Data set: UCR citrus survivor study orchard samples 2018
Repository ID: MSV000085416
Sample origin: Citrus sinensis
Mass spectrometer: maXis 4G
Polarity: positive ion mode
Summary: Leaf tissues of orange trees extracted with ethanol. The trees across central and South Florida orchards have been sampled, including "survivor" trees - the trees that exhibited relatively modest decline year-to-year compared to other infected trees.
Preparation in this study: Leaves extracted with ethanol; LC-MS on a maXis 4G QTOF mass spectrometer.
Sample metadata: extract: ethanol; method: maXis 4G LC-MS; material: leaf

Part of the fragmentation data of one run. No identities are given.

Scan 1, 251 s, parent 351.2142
132.0450:26 189.0597:27 204.0794:40 247.0876:43 287.0828:19 294.2373:25 306.1249:20 349.1425:173 349.1966:81 351.2146:999

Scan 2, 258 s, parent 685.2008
134.0610:34 273.0597:35 288.0867:71 299.1002:31 339.0715:68 351.1174:34 351.2119:109 354.0955:999 355.0957:161 356.0986:50

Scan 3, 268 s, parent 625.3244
105.0334:101 243.0992:417 244.1012:186 288.0874:154 323.0917:105 324.1586:999 325.1586:185 416.2210:179 504.2736:95 622.0281:144

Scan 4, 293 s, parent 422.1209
121.0657:126 135.0456:33 173.0952:35 212.0708:36 229.0853:42 262.1082:46 376.0731:71 394.0855:80 405.2078:40 422.1214:999

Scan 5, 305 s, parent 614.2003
279.0669:24 283.0951:190 284.0979:44 324.0481:53 339.0716:29 351.1276:14 354.0954:999 355.0975:227 356.1020:27 395.1234:14

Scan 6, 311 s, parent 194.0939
123.0800:85 131.0453:128 133.0626:223 135.0445:151 151.0743:371 152.0313:263 167.0775:97 177.0895:106 179.0684:428 194.0954:999

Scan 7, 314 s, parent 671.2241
297.0621:603 298.0668:179 302.1019:353 312.0887:999 313.0905:218 371.1366:76 598.1522:77 613.1827:297 614.1840:91 671.2293:207

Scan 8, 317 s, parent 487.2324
130.0641:109 188.0700:453 205.0494:999 206.0529:137 229.0865:288 244.1335:621 245.1369:116 259.0970:151 261.1123:704 261.1830:288

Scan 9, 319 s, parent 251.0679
134.0609:17 152.0721:6 251.0684:999

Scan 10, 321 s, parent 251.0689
134.0624:15 251.0697:999

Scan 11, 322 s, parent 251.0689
120.0435:9 251.0695:999

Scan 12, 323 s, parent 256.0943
189.0562:185 201.0577:123 202.0281:102 205.0507:134 213.0570:109 217.0482:136 227.0704:260 229.0485:999 244.0758:127 256.0926:191

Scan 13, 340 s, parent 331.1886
245.0801:65 257.0822:101 271.0964:132 281.0805:133 285.1120:66 299.1281:251 300.1309:70 311.1275:76 329.1396:999 331.1891:400

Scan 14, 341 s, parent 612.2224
253.0860:417 254.0881:91 281.0797:232 312.0868:121 351.1201:172 370.1290:253 540.1647:441 541.1708:196 610.1495:95 612.2227:999

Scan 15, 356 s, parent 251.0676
121.0995:34 137.0597:34 153.0530:32 177.0420:30 179.1074:30 195.0657:303 196.0719:113 200.0618:32 249.1004:41 251.0685:999

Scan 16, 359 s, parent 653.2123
243.1031:90 302.0991:50 316.1188:42 328.1197:56 335.2203:158 338.1006:999 339.1051:219 340.1106:43 420.1310:54 597.1877:97

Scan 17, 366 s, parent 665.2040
259.0952:310 278.0678:239 296.0797:300 297.0633:999 312.0874:787 337.1433:290 416.1170:733 425.1245:232 536.1581:866 536.6626:636

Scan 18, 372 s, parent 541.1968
105.0327:139 254.1193:172 280.1320:999 280.2640:215 281.0794:258 281.1347:397 281.2668:57 282.0798:87 298.2751:152 541.1976:113

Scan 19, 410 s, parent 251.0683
105.0315:194 135.0438:84 137.0504:62 149.1365:84 161.0658:72 191.0761:64 193.0837:77 195.0636:309 221.1135:62 251.0704:999

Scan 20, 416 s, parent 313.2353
187.0362:60 203.0327:51 215.0333:145 215.0699:106 229.0860:47 239.0709:50 257.0815:999 258.0854:117 259.0936:69 313.2356:914

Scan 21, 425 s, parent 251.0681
105.0345:295 161.0614:112 178.0599:121 183.0664:209 189.0906:140 201.0551:175 211.0351:110 231.1043:188 249.1164:185 251.0671:999

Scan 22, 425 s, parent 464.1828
222.0887:256 223.0935:24 240.1004:31 265.0837:999 266.0874:180 267.0920:20 273.0624:17 288.0851:29 461.2349:27 464.1831:813

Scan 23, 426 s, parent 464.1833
222.0896:184 223.0926:28 240.1003:13 265.0840:999 266.0871:176 267.0898:13 283.0958:12 464.1841:740

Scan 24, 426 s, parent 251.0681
91.0582:60 111.0427:51 135.0383:57 148.1181:54 149.0421:57 195.0638:80 196.0929:50 232.1027:69 249.1884:55 251.0681:999

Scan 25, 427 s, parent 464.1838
200.1081:63 222.0898:181 223.0920:31 240.0976:29 265.0841:999 266.0866:211 267.0891:37 288.0915:24 382.1063:29 464.1848:866

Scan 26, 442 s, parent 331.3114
81.0518:752 107.1119:90 111.0709:542 163.1912:124 203.2359:81 243.2364:999 244.2397:145 273.1466:178 329.2261:129 331.3147:278

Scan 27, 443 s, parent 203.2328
81.0913:156 95.1102:194 109.1296:183 119.1167:251 123.1499:363 133.1360:170 135.1512:189 147.1558:377 149.1714:526 203.2328:999

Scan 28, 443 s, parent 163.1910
81.0913:324 91.0787:43 93.0941:31 95.1106:120 107.1134:708 108.1147:34 120.1194:29 121.1323:31 135.1521:55 163.1909:999

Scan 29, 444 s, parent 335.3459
81.0909:133 93.0937:97 95.1089:180 107.1116:61 109.1285:80 117.1011:49 119.1152:85 135.1537:59 261.2874:43 335.3449:999

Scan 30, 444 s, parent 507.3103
251.1345:31 265.1527:332 266.1561:50 266.2264:60 267.2297:17 281.1528:64 436.3038:35 504.4901:21 505.3651:45 507.3110:999

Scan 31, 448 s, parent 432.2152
85.0631:31 131.0505:45 166.0490:55 189.0560:67 226.1206:780 227.1242:86 229.0867:77 244.1261:39 332.1514:30 432.2153:999

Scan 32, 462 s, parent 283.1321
131.0479:320 159.0406:70 189.0546:999 190.0583:79 203.0703:84 262.0750:454 263.0731:48 271.0798:647 280.0856:145 283.1334:350

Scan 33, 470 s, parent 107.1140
77.0598:10 79.0750:227 80.0787:9 91.0780:151 92.0797:7 95.0810:8 105.0981:47 107.1140:999

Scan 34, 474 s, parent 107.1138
77.0574:10 79.0751:337 80.0790:10 91.0781:151 92.0852:8 93.0431:6 105.0742:9 105.0980:88 107.1140:999

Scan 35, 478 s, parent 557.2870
203.0702:852 245.0810:872 246.0847:129 257.0811:966 258.0840:162 313.1440:999 314.1478:202 337.1049:392 338.1045:125 557.2869:135

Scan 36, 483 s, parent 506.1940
137.0602:130 189.0546:73 195.0641:133 208.1087:85 238.1596:132 264.1016:115 265.0833:724 266.1547:374 436.1904:74 506.1945:999

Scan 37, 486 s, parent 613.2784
189.0552:87 354.1360:157 368.1471:208 371.1851:187 511.2112:242 610.1872:140 610.2460:213 611.2418:173 611.3893:113 613.2783:999

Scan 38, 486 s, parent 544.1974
175.0394:176 187.0382:999 189.0529:125 203.0709:752 243.1013:823 245.0797:205 299.1642:871 300.1688:174 314.1021:144 544.1994:410

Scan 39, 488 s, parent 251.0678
85.0647:122 118.9214:108 151.0874:128 163.1133:122 164.9630:105 173.1339:111 203.0559:119 227.1099:114 234.1220:196 251.0701:999

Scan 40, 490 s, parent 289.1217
219.0910:390 229.0859:276 232.0974:200 247.0864:340 248.0967:999 249.0958:111 251.0700:171 273.0609:184 275.0745:99 289.1241:537

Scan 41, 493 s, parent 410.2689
86.0232:45 107.0482:26 121.0280:158 164.0705:140 165.0751:14 180.0653:688 181.0695:72 248.1275:68 342.2077:38 410.2691:999

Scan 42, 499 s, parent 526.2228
134.0604:666 135.0446:97 176.0707:73 266.1188:129 267.1027:117 283.0958:84 284.1280:999 285.1308:160 470.1583:103 526.2214:312

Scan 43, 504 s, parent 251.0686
113.0501:144 121.0628:189 123.1107:125 133.0621:140 184.0903:140 193.0523:159 195.0674:447 201.0429:132 234.1283:121 251.0691:999

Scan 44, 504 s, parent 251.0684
105.0336:229 128.0477:125 143.0718:129 167.0798:140 195.0647:358 196.1116:181 198.0358:144 206.0592:166 220.0977:166 251.0664:999

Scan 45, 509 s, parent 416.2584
77.0388:46 105.0323:726 121.0648:75 135.1161:48 254.1189:999 255.1197:117 256.0955:55 295.2089:73 359.1616:48 416.2574:714

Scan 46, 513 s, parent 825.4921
241.1568:83 285.1823:154 343.2251:178 381.2079:52 403.1894:602 404.1912:172 445.2934:999 446.2962:287 447.2993:63 595.3969:56

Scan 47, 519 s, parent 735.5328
217.1199:130 218.1237:22 378.2678:11 379.2612:999 380.2649:246 381.2062:11 381.2689:31

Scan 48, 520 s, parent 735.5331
182.0432:41 217.1182:121 257.0801:32 265.0872:36 379.2617:999 380.2632:254 381.2062:28 381.2665:30 493.1559:37 493.3394:29

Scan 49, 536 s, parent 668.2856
81.0305:130 243.1720:196 257.0792:108 271.0961:105 313.1424:316 340.0814:109 345.2434:999 346.2433:272 666.2428:109 668.2839:538

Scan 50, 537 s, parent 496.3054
85.0646:413 169.1216:812 196.1115:523 252.1750:977 257.0814:928 259.0984:209 265.0833:335 267.0998:319 313.1441:689 496.3037:999

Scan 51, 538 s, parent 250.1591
191.0742:58 194.0982:121 195.0676:52 205.0879:124 220.1114:272 221.1163:121 234.1288:476 235.1337:426 236.1389:68 250.1610:999

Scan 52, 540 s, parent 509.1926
161.1340:66 251.0689:72 265.0839:314 266.0898:64 267.0983:103 281.0794:177 288.0877:50 299.0896:57 507.1812:197 509.1927:999

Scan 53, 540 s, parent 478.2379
169.1236:347 207.0331:152 223.0648:203 225.0423:126 250.1591:639 251.0698:999 251.1618:119 252.0736:139 269.0800:325 478.2388:252

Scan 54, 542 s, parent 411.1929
121.0273:251 187.0755:447 188.0798:202 247.1117:113 251.0673:948 252.0744:126 269.0795:260 408.2578:189 409.2569:999 411.1948:162

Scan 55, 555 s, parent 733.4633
288.0856:66 313.1414:297 334.1196:268 335.1264:511 336.1246:110 349.1414:152 353.2688:187 403.1886:999 404.1922:469 731.4286:63

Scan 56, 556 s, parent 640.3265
121.0286:166 150.0543:123 166.0501:920 175.0393:166 187.0369:83 203.0703:658 328.1911:93 396.2537:999 397.2581:309 640.3285:713

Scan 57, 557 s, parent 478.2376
196.1111:283 220.1120:182 234.1284:164 235.1345:135 250.1592:999 251.0674:367 251.1624:230 252.1756:704 424.1904:168 478.2354:169

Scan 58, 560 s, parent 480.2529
180.0802:104 181.0878:111 184.1131:81 196.1117:281 251.0683:149 252.1746:999 253.1790:181 424.1900:212 425.1903:88 480.2534:225

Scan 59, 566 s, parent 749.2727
169.1244:12 227.0311:14 259.0947:13 265.0841:559 266.0872:77 403.1964:12 507.1766:719 508.1800:268 509.1822:71 749.2722:999

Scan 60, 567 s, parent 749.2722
189.0551:31 265.0832:509 266.0882:60 311.0906:26 368.1308:33 507.1775:696 508.1814:212 509.1820:26 746.3771:35 749.2716:999

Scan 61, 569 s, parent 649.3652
105.0333:404 166.0518:37 254.1178:999 255.1227:212 310.1069:34 338.1057:50 396.2545:34 403.1914:116 647.2652:173 649.3723:43

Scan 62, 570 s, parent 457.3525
131.0497:54 161.1351:52 163.1470:61 203.1796:42 229.0861:999 230.0937:79 344.8215:44 437.3404:52 439.3480:61 457.3528:498

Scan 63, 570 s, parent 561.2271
161.1354:47 189.0538:39 265.0865:303 266.0877:101 319.1323:172 320.1309:53 338.1500:41 354.1277:44 558.2397:35 561.2260:999

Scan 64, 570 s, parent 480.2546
181.0889:126 196.1129:321 251.0679:735 252.0720:209 252.1768:999 253.1774:233 424.1888:369 425.1935:152 478.2937:142 480.2536:194

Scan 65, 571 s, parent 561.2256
265.0844:164 312.0891:26 319.1313:72 320.1362:45 338.1115:24 338.1533:25 339.1455:24 558.2388:38 559.2597:37 561.2264:999

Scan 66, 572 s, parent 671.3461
256.0941:155 273.0627:127 276.1007:260 288.0861:182 425.1476:164 427.2256:310 509.2046:154 668.2858:677 669.2911:377 671.3452:999

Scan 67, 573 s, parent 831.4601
147.1146:10 312.0863:12 425.2089:30 427.1300:12 427.2246:999 428.2291:219 429.2268:28 519.2941:18 551.2806:19 829.5048:195

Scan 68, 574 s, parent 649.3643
105.0335:255 166.0518:43 254.1182:999 255.1223:165 284.0542:45 310.1089:58 324.0895:42 338.1038:129 339.1116:91 340.1153:57

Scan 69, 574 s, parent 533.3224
161.1339:73 180.0772:42 195.1002:55 220.1122:41 234.1252:52 250.1608:181 251.1666:79 303.1880:50 354.1278:43 533.3270:999

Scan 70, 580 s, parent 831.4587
427.2249:999 428.2289:291 429.2307:50 519.2924:13 827.5106:23 828.5233:18 829.5093:145

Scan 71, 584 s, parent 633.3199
163.1485:193 189.0540:988 203.0702:249 229.0849:612 255.1015:647 269.1168:278 403.1893:195 405.2422:999 406.2462:285 631.2679:281

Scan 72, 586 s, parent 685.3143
217.1205:46 229.0859:42 265.0845:38 284.0576:38 345.2155:39 389.2277:53 427.2234:999 428.2293:272 683.2949:43 683.4526:120

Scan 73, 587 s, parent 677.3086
254.1200:36 265.0834:110 367.1535:233 368.1586:69 435.2145:420 436.2152:117 487.2136:117 554.5225:42 675.3005:37 677.3084:999

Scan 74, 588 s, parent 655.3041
121.0289:99 162.1377:80 166.0505:66 272.0590:55 273.0620:145 381.2057:63 396.2542:142 427.2258:999 428.2285:400 652.2567:78

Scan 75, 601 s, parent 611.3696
150.0597:45 257.0818:31 314.1470:31 350.1463:45 410.7460:39 554.3363:40 597.3730:55 598.3809:32 602.8875:30 611.3696:999

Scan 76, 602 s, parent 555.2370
181.0497:443 183.0828:532 197.1313:345 253.0826:313 282.0780:355 327.1538:598 338.1044:999 444.1137:425 500.1776:369 553.2612:336

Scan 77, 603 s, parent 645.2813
257.0757:99 265.0829:272 296.0572:98 310.0712:128 310.1089:999 311.1129:173 338.1006:956 340.1152:290 577.2253:98 645.2792:437

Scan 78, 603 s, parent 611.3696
305.6859:17 371.1977:17 384.1955:20 410.7568:22 427.7485:18 541.8339:17 597.3712:53 597.8746:41 602.3634:20 611.3696:999

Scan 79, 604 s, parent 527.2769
161.1318:33 162.1381:22 189.0551:99 255.1018:18 367.1565:24 425.2062:158 426.2095:34 427.2249:24 525.2939:19 527.2773:999

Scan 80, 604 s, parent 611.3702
410.7563:27 467.2967:26 540.8309:64 541.3237:30 541.8330:24 597.3732:62 597.8763:31 602.3705:24 608.3039:26 611.3688:999

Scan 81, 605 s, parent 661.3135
259.0957:9 265.0839:59 351.1566:131 352.1607:39 401.1709:11 419.2198:413 420.2232:140 421.2222:22 659.2974:12 661.3137:999

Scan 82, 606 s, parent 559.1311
223.0621:17 225.0424:15 227.0404:16 288.0306:22 357.0650:24 372.1110:14 373.1018:37 556.2682:65 557.2822:24 559.1310:999

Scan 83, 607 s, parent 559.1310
121.0259:49 208.0329:46 313.1421:50 321.2226:47 373.1111:75 556.2743:77 556.3752:45 557.2836:51 557.3850:82 559.1332:999

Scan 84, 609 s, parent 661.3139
161.1324:110 259.0973:209 265.0829:138 351.1597:177 405.2458:189 417.2063:292 418.2038:95 419.2182:512 420.2239:108 661.3145:999

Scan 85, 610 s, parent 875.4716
189.0539:48 227.0321:28 403.1878:999 404.1923:294 405.1917:40 417.2067:33 449.1772:33 449.2301:796 450.2346:253 451.2348:47

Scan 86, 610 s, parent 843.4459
189.0552:79 403.1891:999 404.1902:168 405.1936:60 417.2035:299 449.2298:611 450.2362:194 451.2316:83 615.4955:56 841.5164:63

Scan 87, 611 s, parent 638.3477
121.0290:48 161.1330:96 166.0490:98 201.0523:38 203.0687:75 217.1226:40 243.1017:999 244.1043:145 396.2534:206 397.2584:47

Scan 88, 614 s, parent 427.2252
95.0868:29 121.1064:33 123.1188:35 149.1316:37 161.1345:26 191.1790:44 265.0844:103 381.2089:97 425.2159:54 427.2252:999

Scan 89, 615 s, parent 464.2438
183.0435:188 243.0956:124 270.0752:184 299.0793:134 307.0839:196 314.1034:448 340.1195:157 341.3020:203 427.2220:345 464.2379:999

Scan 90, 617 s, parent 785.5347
121.0264:70 166.0526:122 253.0854:130 265.0842:213 396.2542:256 397.2565:72 403.1907:65 427.2242:999 428.2267:292 429.2285:70

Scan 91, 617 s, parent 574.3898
121.0271:236 125.0568:242 166.0490:492 243.1744:282 345.2414:999 346.2411:240 349.1389:294 354.1384:238 396.2539:493 574.3854:336

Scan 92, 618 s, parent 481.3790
131.0470:29 159.0432:21 183.0422:24 189.0522:33 251.0689:538 252.0691:112 269.0772:91 270.0799:32 479.3517:111 481.3756:999

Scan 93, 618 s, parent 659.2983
161.1299:76 189.0562:95 265.0843:173 403.1907:310 404.1949:78 417.2026:581 418.2102:146 419.2100:73 657.3502:78 659.2979:999

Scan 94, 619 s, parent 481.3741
189.0551:66 223.0954:22 251.0697:488 252.0681:45 269.0816:100 270.0777:24 353.3049:24 463.3588:46 479.3433:62 481.3732:999

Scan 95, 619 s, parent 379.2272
121.0281:999 122.0310:51 215.0338:60 239.0682:28 257.0815:122 265.1591:51 271.0967:95 311.1663:184 313.1407:297 325.1454:81

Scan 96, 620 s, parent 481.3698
161.1277:39 189.0567:58 203.0678:89 229.0863:47 251.0692:866 252.0706:239 269.0802:170 270.0912:38 479.3474:183 481.3670:999

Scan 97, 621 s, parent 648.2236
254.1182:544 255.1252:79 310.0734:83 310.1056:203 311.1256:122 338.1011:396 339.1069:106 340.1163:250 405.2437:74 648.2231:999

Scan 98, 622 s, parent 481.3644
147.1225:26 159.0434:27 189.0538:67 251.0677:248 252.0722:58 261.1841:113 269.0738:85 283.1313:35 479.3522:61 481.3647:999

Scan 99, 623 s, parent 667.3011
243.1704:109 259.0983:165 265.0813:549 345.2405:538 346.2495:124 406.2453:169 507.1747:999 508.1794:390 665.4144:144 665.4691:121

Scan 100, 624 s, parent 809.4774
243.1016:212 244.1047:51 313.1442:33 381.2072:127 403.1923:56 404.1917:45 405.2435:999 406.2462:354 407.2474:53 806.3923:53

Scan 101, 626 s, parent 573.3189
81.0317:262 125.0583:620 159.1188:151 166.0514:169 217.1209:512 243.1696:645 345.2400:999 346.2383:157 570.2529:185 571.2529:243

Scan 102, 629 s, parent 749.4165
105.0353:257 173.0975:60 229.0851:122 254.1182:999 255.1226:194 279.1249:64 281.0689:66 319.0862:63 368.1186:184 381.2168:72

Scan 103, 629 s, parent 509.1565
229.0868:117 251.0650:482 252.1781:156 265.0822:258 281.0830:694 299.0915:140 300.0884:116 507.1810:999 507.2445:151 507.3857:195

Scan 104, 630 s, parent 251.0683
105.0357:123 139.1097:121 140.9552:131 143.0344:113 146.1039:85 184.8834:87 193.0495:105 195.0679:185 231.1457:100 251.0684:999

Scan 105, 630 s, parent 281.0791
109.0990:136 118.9208:130 118.9720:139 141.0819:127 189.0890:106 204.0881:112 223.0976:106 247.1449:168 263.2376:124 281.0813:999

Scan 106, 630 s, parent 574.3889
121.0280:260 161.1342:166 166.0501:669 217.1193:114 243.1730:82 328.1917:80 345.2407:219 396.2535:999 397.2589:228 574.3893:414

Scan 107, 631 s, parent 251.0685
88.0369:85 140.9837:117 169.0848:111 178.0610:89 181.0893:471 195.0654:509 196.0664:95 196.1106:95 204.0269:126 251.0675:999

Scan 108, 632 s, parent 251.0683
85.0659:90 114.9641:109 186.0471:98 194.0915:87 196.1134:85 220.1208:101 227.8938:87 236.9120:135 249.1161:106 251.0692:999

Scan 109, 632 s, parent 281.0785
93.0671:71 107.0822:74 111.1212:92 115.0773:100 142.1209:82 170.1592:78 213.0785:76 215.0573:84 246.2368:78 281.0818:999

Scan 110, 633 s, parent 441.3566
121.0948:23 187.1097:23 209.0757:25 245.0807:44 407.3560:28 425.3733:23 439.1700:26 439.2520:409 439.3323:28 441.3564:999

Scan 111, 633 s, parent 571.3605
81.0314:203 121.0264:155 166.0498:101 183.0967:98 217.1194:352 243.1760:110 289.1763:236 345.2404:999 360.2227:105 396.2540:150

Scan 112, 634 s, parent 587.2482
189.0562:27 213.0603:27 214.1211:31 265.0850:41 281.0773:40 282.0897:26 284.1582:35 327.1631:30 345.2380:74 587.2485:999

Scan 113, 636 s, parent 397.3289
97.0647:49 107.0850:60 161.1335:47 166.0497:57 179.0665:42 201.1642:44 349.0662:43 395.1172:54 395.2551:53 397.3279:999

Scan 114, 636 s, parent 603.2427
217.1165:40 267.0644:999 268.0673:136 281.0827:80 313.0512:151 345.2426:73 349.1389:40 585.2338:41 587.4688:38 603.2453:220

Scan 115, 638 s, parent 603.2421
211.1179:49 265.0877:104 267.0616:999 268.0667:201 281.0757:57 313.0509:248 345.2441:128 363.0312:42 585.2401:60 603.2491:264

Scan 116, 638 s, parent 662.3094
121.0292:100 184.0133:82 212.0069:142 228.1372:170 288.0853:64 345.2396:62 432.1064:108 500.1672:500 501.1733:200 662.3078:999

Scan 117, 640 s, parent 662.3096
109.1004:372 143.0853:358 256.0922:391 288.0930:358 326.1404:396 351.2188:533 407.2402:424 500.1683:782 507.1754:429 662.3057:999

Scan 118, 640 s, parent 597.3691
133.1007:93 159.1203:109 161.1339:129 189.0533:85 266.1051:93 273.0589:82 278.1081:97 435.2078:86 577.3365:171 597.3662:999
